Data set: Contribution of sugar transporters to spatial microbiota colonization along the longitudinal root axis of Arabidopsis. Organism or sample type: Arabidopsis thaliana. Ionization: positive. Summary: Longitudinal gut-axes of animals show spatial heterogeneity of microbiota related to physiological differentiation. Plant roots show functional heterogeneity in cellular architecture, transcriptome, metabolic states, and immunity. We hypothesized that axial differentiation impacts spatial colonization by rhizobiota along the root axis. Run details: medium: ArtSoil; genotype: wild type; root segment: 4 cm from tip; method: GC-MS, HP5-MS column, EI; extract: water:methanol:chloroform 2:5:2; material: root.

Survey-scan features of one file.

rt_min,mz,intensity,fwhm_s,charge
6.75,205.058,2.9e3,1,-
6.75,102.074,1.4e4,2,-
6.75,97.090,1.3e4,2,-
6.75,154.124,1.2e4,1,1
6.75,139.137,1.1e4,1,1
6.75,82.067,8.9e3,1,-
6.75,124.114,8.4e3,1,1
6.75,169.148,7.3e3,2,1
6.75,67.055,5.1e3,2,-
6.75,87.068,3.6e3,1,-
6.75,94.067,3.5e3,1,-
6.75,96.084,3.4e3,2,-
6.75,95.082,2.9e3,2,-
6.75,93.070,2.5e3,1,-
6.75,69.070,4.3e3,2,-
6.80,325.116,9.9e3,1,1
6.80,265.022,6.4e3,1,-
6.80,248.991,4.5e3,1,1
6.80,267.009,3.6e3,1,-
6.80,207.035,5.3e3,2,1
6.82,87.068,3.2e3,2,-
6.82,138.129,2.4e3,1,-
6.82,97.090,1.3e4,2,-
6.82,154.124,1.1e4,2,1
6.82,83.086,1.1e4,2,1
6.82,139.137,9.3e3,2,1
6.82,82.067,8.5e3,2,-
6.82,124.113,7.7e3,2,1
6.82,169.147,7.0e3,1,1
6.82,81.070,5.1e3,2,-
6.82,67.054,4.5e3,2,-
6.82,126.092,4.0e3,2,-
6.82,96.084,3.6e3,2,-
6.82,111.106,3.4e3,1,-
6.82,94.067,3.3e3,1,-
6.82,141.117,2.9e3,1,-
6.82,122.098,2.5e3,2,-
6.84,100.039,3.5e3,2,-
6.86,171.085,2.5e3,1,1
6.86,131.084,3.9e3,2,-
6.90,145.070,3.3e3,1,-
6.90,173.064,2.5e3,2,-
6.92,125.043,5.4e3,1,-
6.92,169.032,2.9e3,1,1
6.93,110.022,8.9e3,2,1
6.93,225.061,6.2e3,2,1
6.93,221.086,4.7e3,1,1
6.93,205.055,3.7e3,1,-
6.93,157.071,2.5e3,2,-
6.94,75.105,4.9e3,2,-
6.96,152.054,8.7e3,2,1
6.96,167.078,3.0e3,1,-
7.01,70.022,2.2e4,1,-
7.01,118.030,2.0e4,1,-
7.01,104.050,2.0e4,1,-
7.01,105.024,1.9e4,1,-
7.01,164.078,1.8e4,2,-
7.01,175.051,1.8e4,1,-
7.01,71.032,1.4e4,1,-
7.01,116.018,1.3e4,2,-
7.01,158.010,1.2e4,2,1
7.01,136.045,1.1e4,1,-
7.01,176.043,9.4e3,1,-
7.01,121.026,6.9e3,1,-
7.01,86.974,6.8e3,1,-
7.01,87.005,6.7e3,1,-
7.01,165.064,5.9e3,1,-
7.01,66.522,5.5e3,1,-
7.01,147.442,5.4e3,1,-
7.01,129.979,5.0e3,1,-
7.01,104.003,4.9e3,1,-
7.01,147.476,4.4e3,1,-
7.01,67.019,4.2e3,1,-
7.01,137.034,3.8e3,1,-
7.01,129.055,3.3e3,1,-
7.01,84.999,3.3e3,1,-
7.01,107.050,3.2e3,1,-
7.01,62.012,2.6e3,2,-
7.01,237.237,2.6e3,1,-
7.01,191.196,2.5e3,1,-
7.01,188.058,1.9e4,1,-
7.01,113.025,1.2e4,1,-
7.01,143.995,8.8e3,1,-
7.01,99.017,7.4e3,1,-
7.01,147.413,5.6e3,1,-
7.01,144.067,5.2e3,1,-
7.01,189.068,4.7e3,1,-
7.01,113.948,4.5e3,1,-
7.01,77.102,2.8e3,3,-
7.01,85.047,2.7e3,3,-
7.01,79.508,2.6e3,1,-
7.02,79.123,4.4e3,109,-
7.03,177.076,4.4e3,1,1
7.03,219.089,3.9e3,2,-
7.03,281.052,3.2e3,5,-
7.03,153.993,7.6e3,1,2
7.03,269.997,7.6e3,1,-
7.03,192.989,5.0e3,2,1
7.03,222.939,4.9e3,2,1
7.03,325.018,4.7e3,1,1
